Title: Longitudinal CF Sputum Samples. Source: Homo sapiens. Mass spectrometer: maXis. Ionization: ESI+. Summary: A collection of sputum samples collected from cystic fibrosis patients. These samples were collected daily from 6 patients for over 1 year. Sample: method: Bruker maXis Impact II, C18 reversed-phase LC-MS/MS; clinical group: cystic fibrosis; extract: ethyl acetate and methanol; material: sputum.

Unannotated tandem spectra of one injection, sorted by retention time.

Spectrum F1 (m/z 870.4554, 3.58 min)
(213.088 | 10)
(285.159 | 6)
(287.132 | 10)
(398.166 | 42)
(399.167 | 13)
(469.241 | 7)
(480.214 | 7)
(497.234 | 22)
(498.238 | 9)
(511.250 | 8)
(610.316 | 7)
(611.299 | 8)
(622.279 | 12)
(628.327 | 100)
(629.328 | 30)
(630.337 | 8)
(640.291 | 18)
(711.366 | 8)
(721.349 | 10)
(739.360 | 32)
(740.369 | 12)
(870.456 | 42)

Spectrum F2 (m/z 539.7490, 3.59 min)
(120.084 | 40)
(129.105 | 15)
(136.078 | 15)
(146.062 | 13)
(159.090 | 19)
(183.147 | 11)
(188.071 | 100)
(189.073 | 21)
(205.097 | 58)
(211.143 | 14)
(215.140 | 25)
(235.118 | 12)
(243.137 | 24)
(263.139 | 12)
(277.119 | 16)
(295.163 | 14)
(333.140 | 13)
(345.167 | 25)
(381.162 | 25)
(381.657 | 11)
(415.233 | 15)
(536.207 | 12)

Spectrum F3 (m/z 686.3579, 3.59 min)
(155.082 | 20)
(197.132 | 22)
(201.126 | 15)
(215.140 | 32)
(216.100 | 14)
(221.125 | 14)
(229.154 | 100)
(230.156 | 19)
(244.093 | 60)
(301.112 | 17)
(326.167 | 18)
(327.129 | 90)
(328.121 | 21)
(345.137 | 79)
(353.181 | 14)
(395.189 | 15)
(423.218 | 16)
(440.211 | 39)
(441.200 | 16)
(458.227 | 14)
(459.228 | 15)
(588.308 | 46)

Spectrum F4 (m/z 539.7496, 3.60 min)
(101.074 | 12)
(120.083 | 18)
(129.105 | 12)
(159.093 | 22)
(183.148 | 33)
(188.071 | 100)
(189.073 | 14)
(197.131 | 10)
(198.122 | 10)
(205.099 | 70)
(206.099 | 13)
(211.145 | 17)
(215.140 | 31)
(235.116 | 24)
(243.133 | 16)
(263.135 | 11)
(298.145 | 13)
(318.177 | 12)
(345.166 | 18)
(381.160 | 27)
(415.230 | 18)
(483.216 | 11)

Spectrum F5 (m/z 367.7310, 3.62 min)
(86.099 | 27)
(110.079 | 16)
(111.058 | 7)
(120.080 | 7)
(157.136 | 26)
(166.062 | 32)
(166.085 | 9)
(173.128 | 29)
(174.132 | 11)
(181.108 | 12)
(207.125 | 9)
(209.103 | 29)
(217.101 | 7)
(219.090 | 6)
(227.062 | 8)
(235.117 | 100)
(236.118 | 8)
(274.153 | 10)
(288.137 | 8)
(304.169 | 8)
(306.155 | 15)
(350.188 | 8)

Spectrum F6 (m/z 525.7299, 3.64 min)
(86.099 | 13)
(120.083 | 21)
(129.104 | 15)
(130.068 | 29)
(132.104 | 25)
(136.077 | 16)
(159.094 | 32)
(201.120 | 21)
(215.137 | 20)
(229.116 | 16)
(229.155 | 13)
(240.135 | 19)
(245.076 | 14)
(256.104 | 12)
(260.195 | 41)
(261.093 | 13)
(273.133 | 100)
(276.040 | 34)
(389.239 | 13)
(508.705 | 29)
(517.216 | 12)
(525.727 | 32)

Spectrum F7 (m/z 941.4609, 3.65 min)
(204.089 | 8)
(211.144 | 15)
(217.123 | 8)
(229.152 | 10)
(274.092 | 8)
(293.116 | 12)
(298.174 | 11)
(374.205 | 27)
(411.258 | 14)
(503.248 | 30)
(504.250 | 9)
(531.203 | 18)
(560.266 | 14)
(574.313 | 11)
(575.321 | 12)
(685.355 | 12)
(703.372 | 23)
(741.344 | 100)
(742.345 | 44)
(743.346 | 12)
(760.378 | 8)
(941.462 | 79)

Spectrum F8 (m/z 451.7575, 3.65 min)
(110.075 | 10)
(116.078 | 11)
(120.082 | 33)
(128.111 | 9)
(132.101 | 10)
(159.115 | 18)
(173.129 | 100)
(185.099 | 12)
(187.112 | 10)
(197.128 | 12)
(201.125 | 26)
(229.151 | 19)
(230.076 | 24)
(235.113 | 14)
(243.135 | 20)
(254.164 | 14)
(263.099 | 12)
(269.125 | 13)
(288.198 | 17)
(401.216 | 10)
(417.241 | 17)
(437.212 | 10)

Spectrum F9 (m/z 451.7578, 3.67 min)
(84.087 | 9)
(86.100 | 13)
(116.074 | 10)
(120.083 | 25)
(129.106 | 10)
(173.128 | 100)
(174.132 | 9)
(197.129 | 20)
(201.125 | 23)
(202.085 | 19)
(230.078 | 19)
(237.136 | 16)
(254.159 | 30)
(259.157 | 9)
(263.100 | 11)
(293.154 | 10)
(302.170 | 18)
(304.158 | 11)
(351.700 | 11)
(384.209 | 11)
(401.228 | 28)
(417.243 | 16)

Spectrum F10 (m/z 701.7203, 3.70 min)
(132.104 | 13)
(136.077 | 13)
(213.122 | 9)
(215.137 | 13)
(229.153 | 13)
(271.143 | 9)
(381.151 | 10)
(384.219 | 12)
(426.203 | 13)
(441.231 | 9)
(470.266 | 16)
(500.309 | 10)
(509.249 | 11)
(569.330 | 10)
(571.317 | 9)
(583.349 | 15)
(642.791 | 9)
(696.051 | 9)
(699.312 | 9)
(699.408 | 9)
(699.885 | 11)
(701.716 | 100)

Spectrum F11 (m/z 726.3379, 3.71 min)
(129.104 | 13)
(185.167 | 3)
(213.162 | 2)
(226.117 | 1)
(229.157 | 3)
(240.132 | 5)
(244.129 | 5)
(258.141 | 2)
(294.181 | 5)
(355.156 | 3)
(373.173 | 3)
(423.224 | 4)
(514.300 | 1)
(583.315 | 1)
(614.357 | 2)
(652.799 | 2)
(657.283 | 1)
(717.322 | 1)
(723.406 | 2)
(723.709 | 1)
(724.341 | 1)
(726.338 | 100)

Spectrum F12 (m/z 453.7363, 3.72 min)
(120.083 | 21)
(173.130 | 100)
(184.072 | 16)
(185.058 | 16)
(201.124 | 30)
(202.082 | 36)
(213.051 | 9)
(229.156 | 9)
(230.078 | 58)
(237.135 | 10)
(249.122 | 9)
(254.159 | 20)
(271.176 | 12)
(281.113 | 21)
(288.203 | 12)
(304.160 | 9)
(343.161 | 14)
(352.202 | 10)
(401.231 | 9)
(417.244 | 42)
(451.228 | 41)
(452.232 | 11)

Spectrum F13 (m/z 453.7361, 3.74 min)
(86.100 | 9)
(120.084 | 17)
(173.130 | 100)
(174.131 | 13)
(184.072 | 14)
(185.056 | 10)
(201.122 | 20)
(202.082 | 25)
(230.077 | 30)
(237.134 | 13)
(249.124 | 8)
(254.161 | 26)
(271.174 | 7)
(281.112 | 13)
(288.201 | 14)
(302.171 | 12)
(304.161 | 10)
(351.700 | 13)
(352.198 | 8)
(401.228 | 17)
(417.244 | 29)
(451.228 | 32)

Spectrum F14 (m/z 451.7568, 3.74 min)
(86.101 | 10)
(120.084 | 10)
(143.047 | 5)
(173.129 | 100)
(174.133 | 12)
(184.074 | 8)
(185.055 | 7)
(201.123 | 16)
(202.082 | 12)
(230.078 | 25)
(237.135 | 8)
(254.159 | 23)
(281.116 | 8)
(288.201 | 8)
(293.157 | 7)
(302.171 | 9)
(351.700 | 22)
(352.198 | 8)
(384.200 | 8)
(401.229 | 16)
(417.245 | 13)
(449.237 | 6)

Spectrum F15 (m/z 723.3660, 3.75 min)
(185.165 | 100)
(201.124 | 13)
(213.160 | 95)
(229.151 | 22)
(243.134 | 19)
(254.063 | 13)
(285.117 | 19)
(300.191 | 15)
(316.109 | 20)
(408.219 | 17)
(429.197 | 21)
(558.241 | 27)
(583.300 | 14)
(629.330 | 16)
(637.870 | 19)
(652.315 | 13)
(703.358 | 14)
(710.857 | 13)
(711.364 | 12)
(717.025 | 23)
(721.386 | 20)
(723.364 | 90)

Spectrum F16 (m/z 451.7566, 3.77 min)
(86.100 | 7)
(118.089 | 4)
(128.108 | 3)
(173.129 | 100)
(174.132 | 11)
(185.100 | 6)
(195.113 | 3)
(201.123 | 13)
(237.134 | 11)
(254.161 | 26)
(255.165 | 3)
(279.163 | 4)
(293.159 | 5)
(302.171 | 9)
(342.692 | 3)
(351.700 | 15)
(352.200 | 5)
(373.233 | 7)
(384.201 | 9)
(401.228 | 15)
(402.231 | 4)
(449.239 | 6)

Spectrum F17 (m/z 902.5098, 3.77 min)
(136.078 | 2)
(138.063 | 2)
(384.198 | 2)
(454.286 | 2)
(515.258 | 2)
(563.280 | 2)
(571.261 | 2)
(671.301 | 2)
(686.352 | 2)
(803.449 | 2)
(860.884 | 8)
(861.129 | 5)
(861.379 | 8)
(861.631 | 5)
(861.895 | 3)
(862.130 | 2)
(862.165 | 2)
(898.488 | 2)
(899.483 | 3)
(900.422 | 2)
(900.488 | 2)
(902.506 | 100)

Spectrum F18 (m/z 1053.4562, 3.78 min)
(388.094 | 12)
(473.177 | 10)
(478.194 | 21)
(501.179 | 21)
(542.323 | 11)
(554.240 | 11)
(572.222 | 24)
(573.221 | 12)
(633.329 | 11)
(643.259 | 23)
(644.268 | 10)
(704.327 | 21)
(833.370 | 39)
(861.143 | 15)
(861.397 | 10)
(861.630 | 11)
(861.904 | 10)
(862.133 | 14)
(872.423 | 9)
(964.402 | 17)
(965.413 | 12)
(1053.450 | 100)

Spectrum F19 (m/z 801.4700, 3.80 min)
(120.086 | 30)
(252.134 | 29)
(270.143 | 26)
(279.131 | 21)
(303.161 | 17)
(341.220 | 25)
(369.205 | 29)
(439.251 | 20)
(456.246 | 30)
(500.308 | 84)
(501.316 | 22)
(553.298 | 38)
(554.295 | 25)
(557.289 | 19)
(571.298 | 25)
(587.343 | 37)
(652.359 | 37)
(653.366 | 17)
(670.378 | 100)
(671.379 | 26)
(672.376 | 15)
(801.465 | 91)

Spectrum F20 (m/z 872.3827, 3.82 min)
(245.137 | 2)
(279.136 | 2)
(524.204 | 2)
(695.341 | 2)
(788.387 | 2)
(843.133 | 4)
(843.380 | 2)
(843.624 | 4)
(843.873 | 7)
(844.125 | 4)
(844.377 | 4)
(844.637 | 2)
(853.116 | 2)
(869.112 | 2)
(869.400 | 2)
(869.458 | 2)
(869.625 | 6)
(869.882 | 3)
(870.117 | 2)
(870.398 | 12)
(870.607 | 2)
(872.381 | 100)

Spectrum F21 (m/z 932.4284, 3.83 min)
(429.268 | 11)
(582.247 | 8)
(594.985 | 6)
(741.847 | 9)
(801.802 | 6)
(843.131 | 63)
(843.375 | 100)
(843.622 | 75)
(843.724 | 7)
(843.879 | 72)
(844.128 | 55)
(844.379 | 53)
(844.629 | 13)
(860.889 | 7)
(861.374 | 8)
(872.384 | 10)
(884.698 | 7)
(898.132 | 6)
(919.873 | 6)
(929.408 | 10)
(929.516 | 9)
(930.535 | 10)

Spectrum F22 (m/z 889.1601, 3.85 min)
(242.148 | 7)
(244.125 | 11)
(415.216 | 7)
(513.201 | 6)
(703.379 | 5)
(803.379 | 6)
(843.125 | 54)
(843.367 | 83)
(843.626 | 100)
(843.880 | 94)
(844.125 | 38)
(844.386 | 25)
(844.649 | 12)
(860.928 | 6)
(861.383 | 7)
(874.439 | 6)
(879.728 | 5)
(884.870 | 6)
(885.465 | 15)
(885.897 | 6)
(886.472 | 7)
(887.485 | 15)

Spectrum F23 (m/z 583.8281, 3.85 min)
(86.100 | 15)
(120.085 | 23)
(183.111 | 15)
(201.122 | 19)
(215.140 | 17)
(228.136 | 34)
(229.154 | 100)
(234.110 | 12)
(243.134 | 25)
(247.147 | 19)
(286.169 | 14)
(324.143 | 28)
(325.182 | 13)
(341.218 | 16)
(342.197 | 16)
(447.284 | 13)
(526.294 | 23)
(566.318 | 14)
(581.328 | 39)
(581.663 | 38)
(582.002 | 22)
(582.318 | 18)

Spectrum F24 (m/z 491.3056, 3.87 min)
(86.101 | 34)
(102.059 | 16)
(120.083 | 29)
(155.084 | 12)
(187.110 | 14)
(203.140 | 70)
(215.135 | 12)
(225.169 | 16)
(256.125 | 15)
(263.106 | 15)
(263.137 | 44)
(279.168 | 14)
(284.124 | 100)
(285.130 | 15)
(366.250 | 12)
(383.280 | 30)
(397.205 | 20)
(468.363 | 57)
(469.365 | 21)
(479.332 | 17)
(482.304 | 12)
(486.254 | 45)

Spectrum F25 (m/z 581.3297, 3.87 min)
(86.102 | 11)
(129.104 | 27)
(187.142 | 7)
(201.122 | 12)
(203.139 | 10)
(226.118 | 9)
(229.159 | 14)
(233.150 | 29)
(284.129 | 8)
(386.232 | 8)
(398.277 | 9)
(399.278 | 7)
(486.255 | 7)
(496.359 | 11)
(497.362 | 9)
(517.335 | 8)
(543.637 | 7)
(548.277 | 12)
(556.789 | 17)
(575.997 | 8)
(579.745 | 8)
(581.326 | 100)

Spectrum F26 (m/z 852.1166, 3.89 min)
(229.155 | 6)
(235.108 | 4)
(656.344 | 4)
(704.303 | 4)
(737.830 | 4)
(808.003 | 22)
(809.026 | 4)
(823.379 | 3)
(838.228 | 3)
(843.380 | 4)
(843.844 | 4)
(845.118 | 4)
(847.916 | 6)
(848.771 | 4)
(848.856 | 8)
(848.959 | 6)
(849.193 | 4)
(849.463 | 15)
(849.952 | 6)
(850.106 | 5)
(850.449 | 5)
(852.121 | 100)

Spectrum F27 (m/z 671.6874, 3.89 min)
(120.085 | 8)
(166.089 | 4)
(212.138 | 9)
(215.142 | 4)
(227.102 | 6)
(263.138 | 100)
(264.141 | 17)
(279.123 | 4)
(313.148 | 5)
(323.169 | 10)
(340.184 | 5)
(431.211 | 5)
(457.264 | 34)
(458.269 | 6)
(544.285 | 4)
(552.333 | 4)
(573.799 | 4)
(585.295 | 8)
(586.304 | 4)
(669.415 | 7)
(669.496 | 8)
(669.896 | 4)

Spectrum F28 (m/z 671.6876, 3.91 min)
(86.100 | 6)
(120.085 | 5)
(136.077 | 4)
(201.123 | 6)
(212.140 | 7)
(227.103 | 14)
(229.153 | 4)
(263.139 | 100)
(264.140 | 12)
(318.130 | 7)
(323.169 | 12)
(340.187 | 6)
(373.189 | 4)
(431.213 | 6)
(457.264 | 52)
(458.266 | 13)
(488.249 | 4)
(513.293 | 5)
(539.242 | 4)
(573.791 | 5)
(585.303 | 9)
(669.409 | 8)

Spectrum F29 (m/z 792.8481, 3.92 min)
(132.101 | 3)
(229.154 | 100)
(230.159 | 12)
(231.166 | 4)
(245.075 | 4)
(360.108 | 3)
(455.175 | 7)
(473.236 | 3)
(559.238 | 9)
(579.748 | 4)
(584.213 | 5)
(656.261 | 5)
(699.248 | 9)
(700.242 | 3)
(710.033 | 4)
(770.354 | 3)
(787.390 | 4)
(788.381 | 3)
(789.436 | 4)
(790.408 | 3)
(791.333 | 3)
(792.845 | 5)

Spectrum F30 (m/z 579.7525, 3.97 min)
(120.083 | 19)
(136.079 | 11)
(159.093 | 21)
(201.123 | 12)
(217.088 | 9)
(263.143 | 17)
(300.159 | 11)
(301.158 | 10)
(302.153 | 10)
(318.179 | 13)
(330.175 | 9)
(350.164 | 9)
(417.250 | 14)
(450.670 | 9)
(464.687 | 13)
(465.167 | 12)
(524.216 | 12)
(576.355 | 10)
(576.850 | 9)
(577.338 | 10)
(577.475 | 14)
(579.753 | 100)

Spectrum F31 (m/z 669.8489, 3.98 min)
(120.083 | 90)
(121.087 | 14)
(166.087 | 18)
(227.105 | 30)
(229.154 | 15)
(263.142 | 100)
(264.141 | 13)
(313.155 | 63)
(314.158 | 14)
(355.267 | 15)
(413.269 | 11)
(500.287 | 12)
(514.274 | 17)
(539.253 | 38)
(587.310 | 32)
(587.810 | 16)
(588.304 | 23)
(623.302 | 12)
(662.589 | 12)
(667.298 | 16)
(667.389 | 12)
(669.848 | 52)

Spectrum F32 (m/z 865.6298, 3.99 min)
(173.135 | 11)
(231.163 | 11)
(407.191 | 12)
(636.822 | 13)
(701.276 | 21)
(718.358 | 12)
(720.357 | 12)
(783.353 | 22)
(786.077 | 12)
(860.618 | 32)
(860.880 | 76)
(861.131 | 100)
(861.386 | 45)
(861.644 | 28)
(861.865 | 14)
(861.927 | 15)
(862.127 | 23)
(862.398 | 22)
(863.339 | 13)
(863.425 | 22)
(863.498 | 17)
(865.626 | 39)

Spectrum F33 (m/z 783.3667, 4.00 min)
(101.074 | 6)
(116.073 | 6)
(183.150 | 36)
(203.062 | 6)
(205.101 | 13)
(211.143 | 55)
(212.144 | 7)
(241.087 | 8)
(318.178 | 13)
(369.138 | 98)
(370.143 | 18)
(415.232 | 100)
(416.235 | 28)
(425.201 | 7)
(438.196 | 14)
(466.191 | 73)
(467.188 | 14)
(551.275 | 29)
(552.288 | 10)
(579.272 | 38)
(580.278 | 10)
(781.431 | 6)

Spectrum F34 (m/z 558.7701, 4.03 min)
(86.099 | 15)
(116.072 | 12)
(120.083 | 19)
(170.066 | 13)
(185.130 | 22)
(187.086 | 23)
(199.113 | 12)
(215.137 | 23)
(313.187 | 13)
(314.172 | 30)
(316.154 | 11)
(318.179 | 21)
(386.692 | 15)
(399.266 | 10)
(428.205 | 16)
(464.710 | 13)
(497.292 | 12)
(509.247 | 28)
(547.258 | 12)
(550.262 | 13)
(550.770 | 13)
(558.769 | 100)

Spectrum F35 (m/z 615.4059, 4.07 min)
(84.084 | 22)
(86.101 | 41)
(102.060 | 10)
(110.075 | 21)
(120.084 | 22)
(129.104 | 100)
(136.076 | 12)
(166.086 | 9)
(173.130 | 10)
(197.131 | 13)
(201.125 | 23)
(215.140 | 37)
(225.122 | 74)
(226.123 | 10)
(242.186 | 36)
(243.134 | 51)
(244.132 | 21)
(260.199 | 42)
(261.199 | 13)
(314.211 | 16)
(357.213 | 12)
(615.401 | 63)

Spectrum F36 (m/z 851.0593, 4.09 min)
(86.100 | 12)
(132.103 | 45)
(216.095 | 9)
(227.104 | 15)
(229.152 | 18)
(245.189 | 49)
(246.189 | 14)
(340.189 | 11)
(341.195 | 9)
(413.239 | 9)
(471.281 | 100)
(472.283 | 33)
(639.378 | 13)
(640.376 | 11)
(807.365 | 32)
(807.695 | 17)
(808.010 | 37)
(848.376 | 11)
(848.857 | 9)
(849.364 | 12)
(849.458 | 18)
(851.063 | 34)

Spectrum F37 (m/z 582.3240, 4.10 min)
(110.073 | 6)
(120.083 | 29)
(129.108 | 6)
(143.120 | 8)
(159.091 | 8)
(166.091 | 12)
(167.087 | 7)
(169.133 | 5)
(171.112 | 18)
(186.133 | 5)
(219.148 | 76)
(220.153 | 7)
(229.152 | 12)
(237.123 | 20)
(246.122 | 7)
(247.144 | 100)
(248.150 | 22)
(268.161 | 5)
(274.123 | 7)
(336.189 | 5)
(346.207 | 25)
(417.251 | 5)

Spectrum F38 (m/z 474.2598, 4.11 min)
(86.101 | 25)
(129.104 | 24)
(130.089 | 43)
(136.077 | 98)
(147.112 | 69)
(185.107 | 19)
(200.141 | 24)
(201.122 | 23)
(217.134 | 19)
(249.161 | 27)
(251.100 | 34)
(253.166 | 100)
(270.193 | 53)
(278.152 | 100)
(279.090 | 22)
(279.160 | 23)
(329.158 | 29)
(385.214 | 24)
(391.234 | 48)
(392.184 | 22)
(400.190 | 28)
(426.316 | 37)

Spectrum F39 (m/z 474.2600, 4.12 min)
(86.100 | 83)
(104.058 | 17)
(120.084 | 23)
(129.106 | 70)
(130.090 | 26)
(136.077 | 100)
(147.116 | 35)
(169.137 | 31)
(215.121 | 35)
(218.138 | 18)
(249.158 | 20)
(251.101 | 25)
(253.165 | 91)
(270.192 | 22)
(278.153 | 97)
(312.129 | 20)
(385.222 | 31)
(386.213 | 21)
(391.235 | 28)
(426.319 | 66)
(454.742 | 17)
(469.799 | 25)

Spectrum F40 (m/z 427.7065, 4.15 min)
(120.082 | 15)
(130.069 | 14)
(132.080 | 28)
(132.104 | 21)
(170.062 | 13)
(200.141 | 11)
(234.082 | 12)
(265.102 | 13)
(270.122 | 100)
(279.108 | 12)
(298.116 | 49)
(301.159 | 14)
(327.139 | 16)
(369.184 | 29)
(377.112 | 13)
(383.175 | 15)
(392.190 | 49)
(393.719 | 11)
(401.190 | 12)
(418.696 | 12)
(419.190 | 19)
(427.710 | 29)

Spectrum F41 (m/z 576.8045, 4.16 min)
(120.083 | 89)
(121.086 | 10)
(129.107 | 6)
(132.101 | 9)
(159.093 | 12)
(187.143 | 7)
(219.150 | 100)
(220.154 | 14)
(229.116 | 6)
(230.076 | 10)
(247.143 | 28)
(265.155 | 9)
(300.152 | 8)
(362.208 | 18)
(363.214 | 7)
(417.246 | 10)
(476.208 | 11)
(547.283 | 6)
(564.312 | 39)
(565.317 | 12)
(574.815 | 6)
(576.806 | 21)

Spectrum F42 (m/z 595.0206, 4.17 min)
(86.101 | 20)
(129.105 | 75)
(186.125 | 41)
(201.130 | 19)
(215.134 | 24)
(219.134 | 30)
(228.134 | 28)
(229.154 | 100)
(242.185 | 17)
(313.220 | 16)
(316.147 | 22)
(341.215 | 23)
(398.286 | 17)
(404.249 | 42)
(449.257 | 22)
(449.761 | 17)
(505.810 | 28)
(517.330 | 29)
(519.331 | 17)
(576.810 | 16)
(577.313 | 28)
(588.253 | 17)

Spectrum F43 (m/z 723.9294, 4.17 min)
(101.075 | 17)
(143.126 | 14)
(159.095 | 17)
(187.149 | 24)
(229.155 | 78)
(230.159 | 20)
(242.145 | 14)
(316.148 | 100)
(317.183 | 19)
(429.231 | 36)
(430.228 | 16)
(453.242 | 22)
(509.814 | 27)
(510.316 | 28)
(566.363 | 15)
(591.315 | 16)
(615.846 | 15)
(658.402 | 15)
(693.887 | 18)
(713.075 | 15)
(722.391 | 23)
(723.935 | 58)

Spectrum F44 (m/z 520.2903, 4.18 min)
(110.074 | 11)
(121.084 | 18)
(136.080 | 26)
(137.079 | 14)
(182.126 | 11)
(186.123 | 11)
(187.088 | 17)
(199.109 | 11)
(200.141 | 62)
(201.137 | 16)
(215.136 | 11)
(217.133 | 14)
(228.134 | 32)
(229.146 | 11)
(243.111 | 25)
(258.125 | 11)
(263.139 | 100)
(295.161 | 24)
(342.213 | 11)
(358.765 | 11)
(379.274 | 11)
(393.220 | 12)

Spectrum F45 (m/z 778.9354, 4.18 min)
(86.100 | 19)
(213.158 | 46)
(229.155 | 91)
(230.157 | 22)
(342.202 | 67)
(343.206 | 23)
(385.250 | 36)
(413.277 | 23)
(439.293 | 25)
(441.271 | 81)
(475.258 | 19)
(496.320 | 20)
(535.291 | 23)
(553.294 | 58)
(554.292 | 19)
(560.344 | 32)
(588.336 | 91)
(589.345 | 36)
(664.855 | 19)
(665.367 | 27)
(775.436 | 20)
(778.935 | 100)

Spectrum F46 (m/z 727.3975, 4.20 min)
(120.084 | 2)
(187.145 | 100)
(188.148 | 7)
(215.139 | 61)
(216.144 | 7)
(330.166 | 15)
(375.173 | 3)
(377.146 | 9)
(426.195 | 3)
(460.179 | 3)
(563.284 | 3)
(591.284 | 5)
(592.850 | 4)
(657.381 | 3)
(694.044 | 3)
(704.361 | 4)
(721.385 | 3)
(721.719 | 3)
(722.056 | 4)
(725.330 | 3)
(725.888 | 3)
(727.394 | 37)

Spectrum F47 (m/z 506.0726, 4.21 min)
(86.100 | 13)
(129.105 | 37)
(157.100 | 16)
(185.089 | 13)
(187.145 | 100)
(199.181 | 26)
(215.138 | 29)
(226.153 | 19)
(227.173 | 12)
(240.133 | 23)
(252.134 | 25)
(260.194 | 35)
(268.126 | 18)
(270.144 | 14)
(272.162 | 13)
(283.179 | 15)
(286.145 | 24)
(341.216 | 13)
(369.213 | 22)
(482.261 | 13)
(495.324 | 12)
(497.320 | 12)

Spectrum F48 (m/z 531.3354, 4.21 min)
(129.104 | 24)
(157.099 | 12)
(171.112 | 7)
(173.093 | 9)
(185.092 | 12)
(187.144 | 100)
(188.149 | 10)
(199.182 | 10)
(215.139 | 28)
(240.136 | 7)
(252.134 | 8)
(268.125 | 7)
(272.158 | 7)
(286.135 | 8)
(302.165 | 9)
(357.173 | 11)
(367.235 | 6)
(382.246 | 8)
(386.230 | 9)
(482.295 | 6)
(497.324 | 7)
(497.827 | 9)

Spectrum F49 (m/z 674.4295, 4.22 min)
(130.051 | 12)
(159.094 | 23)
(171.114 | 12)
(187.143 | 100)
(213.156 | 10)
(215.139 | 71)
(217.121 | 19)
(227.106 | 13)
(229.154 | 15)
(263.136 | 17)
(357.179 | 14)
(428.256 | 11)
(456.242 | 17)
(461.232 | 13)
(500.280 | 11)
(561.282 | 11)
(570.342 | 10)
(573.707 | 37)
(597.385 | 13)
(602.714 | 12)
(604.003 | 15)
(674.426 | 13)

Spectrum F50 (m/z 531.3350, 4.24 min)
(86.101 | 18)
(101.073 | 15)
(129.101 | 25)
(159.090 | 17)
(171.112 | 17)
(185.092 | 22)
(187.145 | 100)
(199.181 | 30)
(215.139 | 44)
(233.149 | 22)
(240.133 | 18)
(252.137 | 15)
(258.143 | 15)
(270.101 | 14)
(270.148 | 16)
(284.191 | 26)
(286.139 | 21)
(357.244 | 21)
(369.209 | 22)
(371.235 | 18)
(383.223 | 15)
(495.326 | 14)

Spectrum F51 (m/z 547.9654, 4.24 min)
(86.099 | 11)
(120.083 | 42)
(129.105 | 17)
(166.090 | 35)
(171.117 | 14)
(185.164 | 23)
(201.123 | 15)
(213.163 | 16)
(227.174 | 12)
(229.157 | 31)
(230.155 | 12)
(235.148 | 11)
(263.136 | 15)
(270.179 | 100)
(279.167 | 23)
(318.193 | 11)
(355.264 | 24)
(356.273 | 21)
(383.265 | 20)
(519.270 | 14)
(531.269 | 11)
(546.282 | 12)

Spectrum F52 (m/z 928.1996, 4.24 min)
(173.047 | 12)
(217.115 | 11)
(458.229 | 15)
(470.147 | 13)
(512.170 | 12)
(572.129 | 11)
(604.809 | 12)
(713.628 | 11)
(823.745 | 17)
(854.408 | 13)
(891.343 | 12)
(896.951 | 14)
(916.340 | 12)
(919.383 | 12)
(921.809 | 15)
(924.017 | 47)
(924.942 | 11)
(925.295 | 15)
(925.540 | 17)
(926.233 | 11)
(926.444 | 15)
(928.196 | 100)

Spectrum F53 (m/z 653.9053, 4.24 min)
(166.089 | 9)
(185.171 | 12)
(200.142 | 26)
(201.139 | 14)
(212.103 | 11)
(228.133 | 52)
(229.118 | 12)
(229.153 | 14)
(313.226 | 12)
(325.185 | 17)
(341.216 | 100)
(342.206 | 17)
(343.222 | 9)
(413.236 | 15)
(434.269 | 18)
(440.287 | 58)
(441.283 | 16)
(461.272 | 10)
(526.324 | 10)
(548.792 | 11)
(650.356 | 10)
(651.903 | 13)

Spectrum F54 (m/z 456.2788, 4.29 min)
(86.101 | 8)
(120.088 | 12)
(146.097 | 8)
(169.077 | 8)
(173.136 | 16)
(174.133 | 11)
(187.113 | 10)
(214.155 | 8)
(225.122 | 14)
(229.153 | 100)
(230.159 | 18)
(242.150 | 33)
(243.153 | 9)
(243.183 | 8)
(256.144 | 11)
(257.128 | 21)
(311.168 | 17)
(314.202 | 17)
(320.195 | 10)
(353.185 | 14)
(355.229 | 12)
(370.203 | 38)

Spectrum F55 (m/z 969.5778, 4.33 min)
(138.057 | 8)
(168.065 | 7)
(204.056 | 6)
(204.086 | 8)
(274.094 | 6)
(279.131 | 9)
(366.130 | 10)
(423.293 | 8)
(501.196 | 6)
(542.234 | 6)
(547.283 | 72)
(548.286 | 20)
(549.296 | 7)
(644.266 | 7)
(738.448 | 6)
(739.447 | 8)
(743.405 | 24)
(744.400 | 14)
(848.427 | 6)
(942.535 | 6)
(966.540 | 11)
(969.577 | 100)

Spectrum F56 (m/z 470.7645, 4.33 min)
(86.099 | 100)
(120.088 | 38)
(129.101 | 37)
(173.129 | 98)
(197.128 | 99)
(215.127 | 45)
(225.125 | 74)
(227.172 | 55)
(237.135 | 46)
(243.173 | 38)
(245.183 | 78)
(248.146 | 36)
(254.155 | 62)
(284.191 | 51)
(379.232 | 38)
(392.429 | 42)
(397.879 | 38)
(402.224 | 42)
(444.208 | 37)
(451.694 | 37)
(464.195 | 34)
(465.206 | 37)

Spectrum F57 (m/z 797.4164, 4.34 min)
(86.101 | 18)
(169.134 | 66)
(182.083 | 16)
(197.130 | 52)
(198.130 | 13)
(232.128 | 11)
(310.221 | 12)
(312.190 | 62)
(313.194 | 14)
(316.128 | 13)
(345.167 | 12)
(373.149 | 67)
(458.238 | 30)
(459.235 | 17)
(468.224 | 11)
(486.233 | 100)
(547.282 | 13)
(583.287 | 28)
(584.284 | 16)
(654.366 | 27)
(682.353 | 41)
(683.347 | 15)

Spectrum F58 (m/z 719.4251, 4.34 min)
(147.115 | 24)
(213.162 | 19)
(229.150 | 37)
(245.128 | 20)
(246.094 | 39)
(341.219 | 18)
(358.211 | 52)
(359.177 | 100)
(360.213 | 35)
(427.231 | 27)
(440.291 | 31)
(458.242 | 43)
(471.299 | 50)
(472.258 | 84)
(487.258 | 18)
(554.302 | 32)
(571.322 | 81)
(572.329 | 53)
(600.342 | 49)
(655.337 | 22)
(717.416 | 93)
(719.420 | 70)

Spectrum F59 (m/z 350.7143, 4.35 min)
(86.101 | 13)
(101.076 | 6)
(106.068 | 29)
(114.039 | 39)
(118.089 | 8)
(141.106 | 9)
(146.063 | 8)
(160.044 | 100)
(161.048 | 12)
(164.069 | 8)
(173.071 | 5)
(189.068 | 10)
(201.066 | 14)
(201.123 | 83)
(202.124 | 11)
(213.067 | 10)
(229.118 | 35)
(230.123 | 5)
(231.079 | 5)
(242.152 | 5)
(259.071 | 9)
(305.093 | 7)

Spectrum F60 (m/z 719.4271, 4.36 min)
(229.060 | 9)
(246.090 | 39)
(341.221 | 10)
(358.211 | 15)
(359.172 | 100)
(360.173 | 14)
(430.259 | 10)
(440.283 | 10)
(455.225 | 11)
(458.247 | 16)
(472.256 | 62)
(473.266 | 14)
(543.328 | 24)
(544.335 | 9)
(554.298 | 14)
(570.356 | 14)
(571.328 | 88)
(572.325 | 26)
(573.322 | 9)
(711.398 | 11)
(717.418 | 20)
(719.421 | 40)
